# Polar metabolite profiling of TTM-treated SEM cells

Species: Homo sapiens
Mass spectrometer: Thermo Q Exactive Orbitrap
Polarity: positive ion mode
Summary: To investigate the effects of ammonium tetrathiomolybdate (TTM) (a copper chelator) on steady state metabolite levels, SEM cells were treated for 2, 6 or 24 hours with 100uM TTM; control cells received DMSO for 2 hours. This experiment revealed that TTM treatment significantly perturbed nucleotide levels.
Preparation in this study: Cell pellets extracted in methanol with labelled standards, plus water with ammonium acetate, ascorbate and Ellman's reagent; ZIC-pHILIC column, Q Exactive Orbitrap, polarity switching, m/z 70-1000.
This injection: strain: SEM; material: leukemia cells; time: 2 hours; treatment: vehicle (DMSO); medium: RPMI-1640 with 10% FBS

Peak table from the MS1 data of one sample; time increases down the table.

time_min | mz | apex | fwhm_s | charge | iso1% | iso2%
5.38 | 291.254 | 1.2e5 | 17 | - | - | -
5.38 | 235.075 | 1.2e5 | 8 | - | - | -
5.40 | 254.066 | 6.2e5 | 26 | - | - | -
5.40 | 150.055 | 3.8e5 | 23 | - | - | -
5.40 | 318.119 | 3.5e5 | 47 | - | - | -
5.40 | 142.087 | 2.5e5 | 53 | - | - | -
5.40 | 328.103 | 2.3e5 | 54 | - | - | -
5.40 | 144.077 | 1.9e5 | 26 | - | - | -
5.40 | 870.948 | 1.5e5 | 21 | - | - | -
5.40 | 116.107 | 1.1e5 | 12 | - | - | -
5.42 | 203.056 | 6.7e5 | 52 | - | - | -
5.42 | 216.106 | 2.0e5 | 33 | - | - | -
5.42 | 131.082 | 1.5e5 | 47 | - | - | -
5.42 | 228.098 | 1.3e5 | 31 | - | - | -
5.42 | 175.080 | 1.2e5 | 32 | - | - | -
5.42 | 348.130 | 1.1e5 | 16 | - | - | -
5.44 | 217.119 | 9.2e5 | 22 | - | - | -
5.44 | 249.109 | 2.7e5 | 28 | - | - | -
5.44 | 248.077 | 1.6e5 | 35 | - | - | -
5.44 | 343.114 | 1.4e5 | 45 | - | - | -
5.44 | 81.017 | 1.2e5 | 12 | - | - | -
5.45 | 257.114 | 6.3e5 | 82 | - | - | -
5.45 | 168.090 | 1.1e5 | 8 | - | - | -
5.47 | 313.176 | 2.0e5 | 74 | - | - | -
5.47 | 236.056 | 1.2e5 | 10 | - | - | -
5.47 | 813.685 | 1.2e5 | 15 | - | - | -
5.47 | 208.061 | 1.1e5 | 18 | - | - | -
5.49 | 360.093 | 1.7e5 | 15 | - | - | -
5.49 | 468.391 | 1.5e5 | 24 | - | - | -
5.49 | 134.106 | 1.4e5 | 20 | - | - | -
5.49 | 100.076 | 1.1e5 | 13 | - | - | -
5.51 | 118.082 | 3.9e5 | 8 | - | - | -
5.51 | 255.098 | 3.7e5 | 71 | - | - | -
5.51 | 112.051 | 3.3e5 | 18 | - | - | -
5.51 | 132.098 | 2.0e5 | 12 | - | - | -
5.51 | 132.107 | 1.7e5 | 9 | - | - | -
5.51 | 139.115 | 1.1e5 | 6 | - | - | -
5.53 | 186.089 | 1.9e5 | 22 | - | - | -
5.53 | 242.078 | 1.8e5 | 71 | - | - | -
5.53 | 528.076 | 1.8e5 | 17 | - | - | -
5.53 | 185.084 | 1.7e5 | 31 | - | - | -
5.53 | 139.114 | 1.4e5 | 15 | - | - | -
5.53 | 493.981 | 1.1e5 | 16 | - | - | -
5.55 | 118.082 | 6.7e5 | 7 | - | - | -
5.55 | 173.056 | 4.5e5 | 14 | - | - | -
5.55 | 218.139 | 3.5e5 | 26 | - | - | -
5.55 | 119.083 | 3.1e5 | 9 | - | - | -
5.55 | 256.176 | 1.7e5 | 105 | - | - | -
5.55 | 650.024 | 1.5e5 | 10 | - | - | -
5.55 | 272.113 | 1.2e5 | 20 | - | - | -
5.57 | 118.090 | 5.6e5 | 15 | - | - | -
5.57 | 132.108 | 1.8e5 | 13 | - | - | -
5.57 | 177.143 | 1.3e5 | 13 | - | - | -
5.59 | 132.066 | 2.5e5 | 67 | - | - | -
5.59 | 215.067 | 1.6e5 | 92 | - | - | -
5.59 | 91.107 | 1.5e5 | 24 | - | - | -
5.59 | 208.082 | 1.5e5 | 26 | - | - | -
5.59 | 384.296 | 1.4e5 | 23 | - | - | -
5.59 | 80.050 | 1.3e5 | 8 | - | - | -
5.59 | 192.078 | 1.2e5 | 29 | - | - | -
5.59 | 200.104 | 1.1e5 | 9 | - | - | -
5.59 | 372.130 | 1.0e5 | 17 | - | - | -
5.61 | 119.084 | 3.7e5 | 10 | - | - | -
5.61 | 153.103 | 1.8e5 | 21 | - | - | -
5.61 | 187.097 | 1.5e5 | 25 | - | - | -
5.61 | 680.481 | 1.4e5 | 25 | - | - | -
5.61 | 108.045 | 1.1e5 | 15 | - | - | -
5.61 | 134.118 | 1.0e5 | 8 | - | - | -
5.63 | 188.075 | 1.6e5 | 37 | - | - | -
5.65 | 172.061 | 7.1e5 | 56 | - | - | -
5.65 | 118.094 | 1.4e5 | 12 | - | - | -
5.67 | 150.077 | 4.8e5 | 31 | - | - | -
5.67 | 328.140 | 1.5e5 | 26 | - | - | -
5.67 | 190.050 | 1.4e5 | 82 | - | - | -
5.67 | 90.092 | 1.4e5 | 15 | - | - | -
5.67 | 119.093 | 1.3e5 | 10 | - | - | -
5.67 | 296.077 | 1.1e5 | 12 | - | - | -
5.67 | 242.114 | 1.1e5 | 9 | - | - | -
5.67 | 184.080 | 1.1e5 | 32 | - | - | -
5.68 | 253.119 | 1.3e5 | 26 | - | - | -
5.68 | 452.396 | 1.3e5 | 60 | - | - | -
5.68 | 181.098 | 1.2e5 | 7 | - | - | -
5.68 | 163.076 | 1.2e5 | 8 | - | - | -
5.68 | 274.275 | 1.1e5 | 21 | - | - | -
5.72 | 395.996 | 2.1e5 | 138 | - | - | -
5.72 | 424.109 | 1.3e5 | 13 | - | - | -
5.72 | 326.125 | 1.1e5 | 12 | - | - | -
5.74 | 184.109 | 1.3e5 | 10 | - | - | -
5.74 | 186.089 | 1.3e5 | 10 | - | - | -
5.74 | 251.047 | 1.2e5 | 18 | - | - | -
5.74 | 347.146 | 1.2e5 | 25 | - | - | -
5.78 | 149.060 | 1.1e5 | 43 | - | - | -
5.80 | 144.102 | 1.1e5 | 17 | - | - | -
5.82 | 281.114 | 4.9e5 | 28 | - | - | -
5.82 | 134.069 | 1.2e5 | 7 | - | - | -
5.84 | 210.096 | 1.3e5 | 13 | - | - | -
5.86 | 175.111 | 1.5e5 | 28 | - | - | -
5.88 | 466.909 | 6.6e5 | 21 | - | - | -
5.88 | 263.103 | 5.7e5 | 21 | - | - | -
5.88 | 325.121 | 4.8e5 | 24 | - | - | -
5.88 | 278.105 | 4.2e5 | 20 | - | - | -
5.88 | 231.109 | 2.2e5 | 17 | - | - | -
5.88 | 260.094 | 1.8e5 | 18 | - | - | -
5.88 | 436.933 | 1.6e5 | 53 | - | - | -
5.88 | 167.090 | 1.5e5 | 23 | - | - | -
5.88 | 445.385 | 9.4e4 | 14 | - | - | -
5.90 | 461.360 | 9.4e5 | 184 | - | - | -
5.90 | 155.054 | 5.9e5 | 16 | - | - | -
5.90 | 168.158 | 1.7e5 | 92 | - | - | -
5.90 | 160.097 | 1.3e5 | 28 | - | - | -
5.90 | 518.001 | 1.3e5 | 9 | - | - | -
5.90 | 320.098 | 1.2e5 | 17 | - | - | -
5.90 | 218.066 | 1.2e5 | 9 | - | - | -
5.90 | 285.080 | 1.1e5 | 21 | - | - | -
5.90 | 159.092 | 1.1e5 | 9 | - | - | -
5.90 | 408.369 | 1.0e5 | 9 | - | - | -
5.90 | 216.107 | 9.7e4 | 29 | - | - | -
5.90 | 290.124 | 8.6e4 | 8 | - | - | -
5.92 | 109.064 | 8.4e5 | 23 | - | - | -
5.92 | 158.068 | 6.3e5 | 21 | - | - | -
5.92 | 140.045 | 2.2e5 | 22 | - | - | -
5.92 | 172.067 | 1.7e5 | 21 | - | - | -
5.92 | 107.066 | 1.7e5 | 23 | - | - | -
5.92 | 837.919 | 1.6e5 | 20 | - | - | -
5.92 | 118.066 | 1.6e5 | 58 | - | - | -
5.92 | 146.061 | 1.4e5 | 21 | - | - | -
5.92 | 183.113 | 1.4e5 | 17 | - | - | -
5.92 | 131.118 | 1.3e5 | 36 | - | - | -
5.92 | 561.018 | 1.2e5 | 7 | - | - | -
5.92 | 300.202 | 1.1e5 | 53 | - | - | -
5.93 | 104.053 | 3.1e5 | 22 | - | - | -
5.93 | 137.046 | 2.7e5 | 20 | - | - | -
5.93 | 120.062 | 2.1e5 | 16 | - | - | -
5.93 | 166.108 | 1.9e5 | 16 | - | - | -
5.93 | 155.107 | 1.2e5 | 6 | - | - | -
5.93 | 846.907 | 1.2e5 | 14 | - | - | -
5.93 | 157.072 | 1.1e5 | 28 | - | - | -
5.93 | 570.459 | 9.5e4 | 12 | - | - | -
5.93 | 482.907 | 9.4e4 | 14 | - | - | -
5.95 | 155.069 | 6.1e5 | 23 | - | - | -
5.95 | 203.093 | 3.2e5 | 8 | - | - | -
5.95 | 468.391 | 1.1e5 | 10 | - | - | -
5.95 | 155.046 | 1.1e5 | 16 | - | - | -
5.95 | 294.055 | 1.1e5 | 22 | - | - | -
5.97 | 138.077 | 8.8e5 | 38 | - | - | -
5.97 | 221.114 | 7.6e5 | 17 | - | - | -
5.97 | 121.063 | 1.6e5 | 43 | - | - | -
5.97 | 364.125 | 1.3e5 | 31 | - | - | -
5.97 | 263.070 | 1.1e5 | 12 | - | - | -
5.97 | 177.066 | 9.1e4 | 9 | - | - | -
5.99 | 516.039 | 9.1e5 | 45 | - | - | -
5.99 | 237.087 | 2.9e5 | 23 | - | - | -
5.99 | 102.051 | 2.9e5 | 9 | - | - | -
5.99 | 134.118 | 2.2e5 | 33 | - | - | -
5.99 | 182.093 | 1.5e5 | 13 | - | - | -
5.99 | 852.890 | 1.5e5 | 16 | - | - | -
5.99 | 302.017 | 1.4e5 | 44 | - | - | -
5.99 | 577.008 | 1.4e5 | 37 | - | - | -
5.99 | 318.100 | 1.2e5 | 12 | - | - | -
5.99 | 154.087 | 1.0e5 | 33 | - | - | -
5.99 | 229.200 | 8.5e4 | 7 | - | - | -
6.01 | 204.100 | 3.9e5 | 16 | - | - | -
6.01 | 242.103 | 2.5e5 | 30 | - | - | -
6.01 | 307.077 | 1.7e5 | 21 | - | - | -
6.01 | 199.181 | 1.7e5 | 37 | - | - | -
6.01 | 116.107 | 1.5e5 | 48 | - | - | -
6.01 | 281.080 | 1.3e5 | 9 | - | - | -
6.01 | 277.201 | 1.1e5 | 28 | - | - | -
6.01 | 838.914 | 9.6e4 | 12 | - | - | -
6.01 | 115.087 | 9.0e4 | 25 | - | - | -
6.03 | 229.099 | 2.8e5 | 16 | - | - | -
6.03 | 277.137 | 1.5e5 | 16 | - | - | -
6.05 | 576.006 | 4.9e5 | 38 | - | - | -
6.05 | 247.110 | 3.6e5 | 18 | - | - | -
6.05 | 120.070 | 2.7e5 | 39 | - | - | -
6.05 | 438.380 | 2.2e5 | 87 | - | - | -
6.05 | 172.072 | 2.2e5 | 18 | - | - | -
6.05 | 182.191 | 2.1e5 | 27 | - | - | -
6.05 | 349.142 | 1.6e5 | 24 | - | - | -
6.05 | 289.104 | 1.2e5 | 15 | - | - | -
6.05 | 348.130 | 9.6e4 | 16 | - | - | -
6.05 | 79.029 | 8.8e4 | 10 | - | - | -
6.07 | 517.043 | 2.3e5 | 43 | - | - | -
6.07 | 679.980 | 2.1e5 | 44 | 2 | 52 | -
6.07 | 101.071 | 1.6e5 | 111 | - | - | -
6.07 | 207.018 | 1.0e5 | 29 | - | - | -
6.07 | 184.109 | 9.4e4 | 10 | - | - | -
6.09 | 72.045 | 8.9e5 | 46 | - | - | -
6.09 | 120.062 | 2.3e5 | 17 | - | - | -
6.11 | 198.044 | 2.8e5 | 46 | - | - | -
6.11 | 120.062 | 2.6e5 | 24 | - | - | -
6.11 | 180.033 | 2.3e5 | 38 | - | - | -
6.11 | 146.062 | 1.4e5 | 17 | - | - | -
6.11 | 142.087 | 1.1e5 | 15 | - | - | -
6.11 | 120.072 | 1.1e5 | 20 | - | - | -
6.11 | 557.995 | 9.5e4 | 25 | - | - | -
6.11 | 251.047 | 8.9e4 | 15 | - | - | -
6.13 | 74.060 | 6.3e5 | 38 | - | - | -
6.13 | 419.966 | 5.5e5 | 93 | - | - | -
6.13 | 103.052 | 1.6e5 | 32 | - | - | -
6.15 | 218.176 | 1.9e5 | 22 | - | - | -
6.15 | 141.060 | 1.1e5 | 8 | - | - | -
6.16 | 104.059 | 2.1e5 | 32 | - | - | -
6.16 | 536.167 | 1.0e5 | 15 | - | - | -
6.18 | 236.113 | 2.4e5 | 54 | - | - | -
6.18 | 159.070 | 1.9e5 | 10 | - | - | -
6.18 | 435.940 | 1.5e5 | 74 | - | - | -
6.20 | 398.978 | 1.2e5 | 16 | - | - | -
6.20 | 312.108 | 1.0e5 | 16 | - | - | -
6.22 | 200.104 | 1.5e5 | 42 | - | - | -
6.22 | 163.076 | 1.2e5 | 9 | - | - | -
6.22 | 408.369 | 1.2e5 | 29 | - | - | -
6.22 | 384.297 | 1.1e5 | 40 | - | - | -
6.22 | 231.106 | 1.1e5 | 9 | - | - | -
6.22 | 812.980 | 1.1e5 | 17 | - | - | -
6.22 | 338.109 | 1.0e5 | 23 | - | - | -
6.22 | 146.062 | 1.0e5 | 9 | - | - | -
6.22 | 291.119 | 9.2e4 | 13 | - | - | -
6.24 | 602.003 | 2.3e5 | 33 | - | - | -
6.24 | 869.946 | 1.7e5 | 21 | - | - | -
6.24 | 155.107 | 1.4e5 | 18 | - | - | -
6.24 | 240.098 | 1.1e5 | 20 | - | - | -
6.24 | 336.312 | 1.1e5 | 9 | - | - | -
6.24 | 379.995 | 1.0e5 | 16 | - | - | -
6.24 | 166.072 | 1.0e5 | 22 | - | - | -
6.24 | 198.088 | 9.6e4 | 14 | - | - | -
6.24 | 169.170 | 9.3e4 | 10 | - | - | -
6.26 | 816.934 | 6.7e5 | 105 | - | - | -
6.26 | 420.957 | 2.9e5 | 96 | - | - | -
6.26 | 160.074 | 2.8e5 | 17 | - | - | -
6.26 | 164.082 | 1.3e5 | 14 | - | - | -
6.26 | 413.023 | 1.2e5 | 25 | - | - | -
6.26 | 100.076 | 1.2e5 | 33 | - | - | -
6.26 | 492.987 | 1.1e5 | 15 | - | - | -
6.26 | 172.097 | 1.1e5 | 15 | - | - | -
6.26 | 185.073 | 1.0e5 | 8 | - | - | -
6.26 | 150.027 | 9.6e4 | 15 | - | - | -
6.28 | 204.135 | 1.4e5 | 20 | - | - | -
6.28 | 237.054 | 1.1e5 | 6 | - | - | -
6.28 | 274.275 | 9.1e4 | 17 | - | - | -
6.28 | 459.976 | 8.8e4 | 21 | - | - | -
6.30 | 142.064 | 2.3e5 | 15 | - | - | -
6.30 | 216.098 | 1.5e5 | 21 | - | - | -
6.30 | 240.143 | 1.1e5 | 31 | - | - | -
6.32 | 179.082 | 1.8e5 | 36 | - | - | -
6.34 | 185.165 | 1.5e5 | 48 | - | - | -
6.34 | 128.144 | 1.2e5 | 22 | - | - | -
6.34 | 358.369 | 1.0e5 | 14 | - | - | -
6.36 | 434.936 | 8.9e5 | 98 | - | - | -
6.36 | 102.058 | 1.7e5 | 7 | - | - | -
6.40 | 830.908 | 1.3e5 | 58 | - | - | -
6.40 | 244.101 | 1.0e5 | 8 | - | - | -
6.41 | 365.998 | 3.8e5 | 9 | - | - | -
6.41 | 468.391 | 1.2e5 | 20 | - | - | -
6.41 | 368.010 | 1.1e5 | 5 | - | - | -
6.43 | 219.098 | 3.8e5 | 32 | - | - | -
6.43 | 247.129 | 3.5e5 | 16 | - | - | -
6.43 | 178.123 | 2.6e5 | 47 | - | - | -
6.43 | 817.935 | 2.3e5 | 103 | - | - | -
6.43 | 131.082 | 1.2e5 | 6 | - | - | -
6.43 | 382.135 | 1.0e5 | 10 | - | - | -
6.45 | 513.087 | 7.6e5 | 29 | 1 | 22 | -
6.45 | 836.917 | 5.9e5 | 18 | 1 | 37 | 24
6.45 | 630.051 | 5.4e5 | 22 | - | - | -
6.45 | 455.034 | 3.7e5 | 42 | - | - | -
6.45 | 244.093 | 3.1e5 | 46 | - | - | -
6.45 | 165.051 | 1.7e5 | 25 | - | - | -
6.45 | 211.108 | 1.6e5 | 15 | - | - | -
6.45 | 440.945 | 1.5e5 | 30 | - | - | -
6.45 | 311.038 | 1.3e5 | 17 | - | - | -
6.45 | 351.140 | 1.1e5 | 16 | - | - | -
6.47 | 116.046 | 2.1e5 | 17 | - | - | -
6.47 | 413.142 | 1.5e5 | 14 | - | - | -
6.47 | 177.066 | 1.1e5 | 13 | - | - | -
6.49 | 250.052 | 2.7e5 | 49 | - | - | -
6.49 | 852.891 | 2.1e5 | 18 | - | - | -
6.49 | 142.087 | 1.2e5 | 13 | - | - | -
6.51 | 289.056 | 4.3e5 | 38 | - | - | -
6.51 | 631.054 | 1.8e5 | 15 | - | - | -
6.51 | 160.097 | 8.8e4 | 12 | - | - | -
6.53 | 263.158 | 2.4e5 | 10 | - | - | -
6.53 | 281.077 | 2.4e5 | 18 | - | - | -
6.53 | 273.072 | 2.2e5 | 20 | - | - | -
6.53 | 449.339 | 1.2e5 | 43 | - | - | -
6.53 | 106.087 | 8.9e4 | 12 | - | - | -
6.55 | 436.144 | 9.2e5 | 16 | 1 | 14 | -
6.55 | 181.029 | 1.2e5 | 20 | - | - | -
6.57 | 227.087 | 8.3e5 | 20 | - | - | -
6.57 | 203.140 | 7.0e5 | 16 | - | - | -
6.57 | 286.104 | 4.6e5 | 25 | - | - | -
6.57 | 176.140 | 4.1e5 | 25 | - | - | -
6.57 | 295.093 | 2.2e5 | 34 | - | - | -
6.57 | 352.125 | 1.8e5 | 21 | - | - | -
6.57 | 242.114 | 1.5e5 | 44 | - | - | -
6.57 | 122.060 | 1.3e5 | 35 | - | - | -
6.57 | 193.091 | 1.1e5 | 13 | - | - | -
6.57 | 312.108 | 1.1e5 | 18 | - | - | -
6.59 | 271.093 | 6.8e5 | 21 | - | - | -
6.59 | 118.123 | 5.8e5 | 29 | - | - | -
6.59 | 355.114 | 4.5e5 | 17 | - | - | -
6.59 | 275.077 | 3.6e5 | 14 | - | - | -
6.59 | 214.083 | 3.4e5 | 12 | - | - | -
6.59 | 315.071 | 2.9e5 | 25 | - | - | -
6.59 | 156.150 | 2.6e5 | 138 | - | - | -
6.59 | 172.025 | 2.3e5 | 17 | - | - | -
6.59 | 170.093 | 1.9e5 | 25 | - | - | -
6.59 | 330.082 | 1.7e5 | 36 | - | - | -
6.59 | 282.098 | 1.6e5 | 124 | - | - | -
6.59 | 416.120 | 1.3e5 | 22 | - | - | -
6.59 | 338.193 | 1.1e5 | 7 | - | - | -
6.61 | 180.066 | 9.0e5 | 10 | - | - | -
6.61 | 284.125 | 6.9e5 | 12 | - | - | -
6.61 | 130.050 | 5.9e5 | 18 | - | - | -
6.61 | 128.071 | 3.4e5 | 36 | - | - | -
6.61 | 315.119 | 3.2e5 | 32 | - | - | -
6.61 | 211.072 | 3.2e5 | 39 | - | - | -
6.61 | 354.083 | 2.7e5 | 15 | - | - | -
6.61 | 168.012 | 2.4e5 | 17 | - | - | -
6.61 | 316.114 | 2.2e5 | 31 | - | - | -
6.61 | 325.104 | 2.2e5 | 31 | - | - | -
6.61 | 258.109 | 2.1e5 | 27 | - | - | -
6.61 | 357.130 | 1.9e5 | 31 | - | - | -
6.61 | 337.054 | 1.9e5 | 15 | - | - | -
6.61 | 331.067 | 1.6e5 | 12 | - | - | -
6.61 | 164.092 | 1.5e5 | 37 | - | - | -
6.61 | 370.114 | 1.4e5 | 31 | - | - | -
6.61 | 266.087 | 1.4e5 | 18 | - | - | -
6.61 | 329.099 | 1.3e5 | 15 | - | - | -
6.61 | 338.109 | 1.2e5 | 12 | - | - | -
6.61 | 434.130 | 1.2e5 | 13 | - | - | -
6.61 | 152.071 | 1.1e5 | 17 | - | - | -
6.61 | 312.120 | 9.4e4 | 9 | - | - | -
6.63 | 258.098 | 7.6e5 | 28 | - | - | -
6.63 | 367.006 | 6.5e5 | 20 | - | - | -
6.63 | 311.088 | 6.3e5 | 12 | - | - | -
6.63 | 188.092 | 5.2e5 | 30 | - | - | -
6.63 | 314.088 | 4.5e5 | 35 | - | - | -
6.63 | 385.125 | 4.4e5 | 23 | - | - | -
6.63 | 267.098 | 4.1e5 | 24 | - | - | -
6.63 | 272.077 | 3.8e5 | 37 | - | - | -
6.63 | 212.056 | 3.6e5 | 22 | - | - | -
6.63 | 257.077 | 3.3e5 | 18 | - | - | -
6.63 | 344.098 | 3.2e5 | 30 | - | - | -
6.63 | 160.061 | 2.9e5 | 24 | - | - | -
6.63 | 223.072 | 2.6e5 | 23 | - | - | -
6.63 | 312.093 | 2.5e5 | 23 | - | - | -
6.63 | 270.061 | 2.1e5 | 22 | - | - | -
6.63 | 319.067 | 1.9e5 | 12 | - | - | -
6.63 | 240.051 | 1.8e5 | 22 | - | - | -
6.63 | 297.060 | 1.8e5 | 10 | - | - | -
6.63 | 359.060 | 1.8e5 | 25 | - | - | -
6.63 | 300.072 | 1.6e5 | 34 | - | - | -
6.63 | 337.104 | 1.6e5 | 10 | - | - | -
6.63 | 138.019 | 1.6e5 | 8 | - | - | -
6.63 | 340.104 | 1.4e5 | 22 | - | - | -
6.63 | 285.072 | 1.3e5 | 31 | - | - | -
6.63 | 390.104 | 1.3e5 | 17 | - | - | -
6.63 | 303.072 | 1.3e5 | 9 | - | - | -
6.63 | 408.115 | 1.2e5 | 13 | - | - | -
6.63 | 185.064 | 1.2e5 | 9 | - | - | -
6.63 | 445.384 | 1.0e5 | 12 | - | - | -
6.65 | 228.087 | 9.5e5 | 65 | - | - | -
6.65 | 318.130 | 8.5e5 | 12 | - | - | -
6.65 | 127.051 | 8.0e5 | 29 | - | - | -
6.65 | 168.066 | 7.4e5 | 20 | - | - | -
6.65 | 166.062 | 6.5e5 | 14 | - | - | -
6.65 | 305.087 | 6.3e5 | 12 | - | - | -
6.65 | 146.082 | 4.1e5 | 28 | - | - | -
6.65 | 298.093 | 4.0e5 | 27 | - | - | -
6.65 | 270.098 | 3.5e5 | 46 | - | - | -
6.65 | 108.045 | 3.4e5 | 10 | - | - | -
6.65 | 240.087 | 3.3e5 | 38 | - | - | -
6.65 | 148.097 | 3.0e5 | 24 | - | - | -
6.65 | 354.104 | 3.0e5 | 16 | - | - | -
6.65 | 297.109 | 2.6e5 | 34 | - | - | -
6.65 | 424.146 | 2.5e5 | 15 | - | - | -
6.65 | 129.103 | 2.5e5 | 36 | - | - | -
6.65 | 299.088 | 2.3e5 | 28 | - | - | -
6.65 | 134.082 | 2.3e5 | 40 | - | - | -
6.65 | 261.145 | 2.2e5 | 23 | - | - | -
6.65 | 113.035 | 2.1e5 | 15 | - | - | -
6.65 | 287.088 | 2.0e5 | 25 | - | - | -
6.65 | 265.094 | 2.0e5 | 9 | - | - | -
6.65 | 216.098 | 1.9e5 | 16 | - | - | -
6.65 | 348.093 | 1.9e5 | 28 | - | - | -
6.65 | 265.082 | 1.8e5 | 42 | - | - | -
6.65 | 282.061 | 1.8e5 | 31 | - | - | -
6.65 | 327.070 | 1.8e5 | 16 | - | - | -
6.65 | 252.087 | 1.7e5 | 29 | - | - | -
6.65 | 110.060 | 1.6e5 | 10 | - | - | -
6.65 | 384.093 | 1.6e5 | 24 | - | - | -
6.65 | 317.087 | 1.6e5 | 38 | - | - | -
6.65 | 363.141 | 1.6e5 | 10 | - | - | -
6.65 | 215.075 | 1.6e5 | 20 | - | - | -
6.65 | 310.093 | 1.6e5 | 30 | - | - | -
6.65 | 288.072 | 1.4e5 | 16 | - | - | -
6.65 | 150.055 | 1.4e5 | 20 | - | - | -
6.65 | 228.051 | 1.3e5 | 8 | - | - | -
6.65 | 414.104 | 1.3e5 | 9 | - | - | -
6.65 | 275.088 | 1.3e5 | 7 | - | - | -
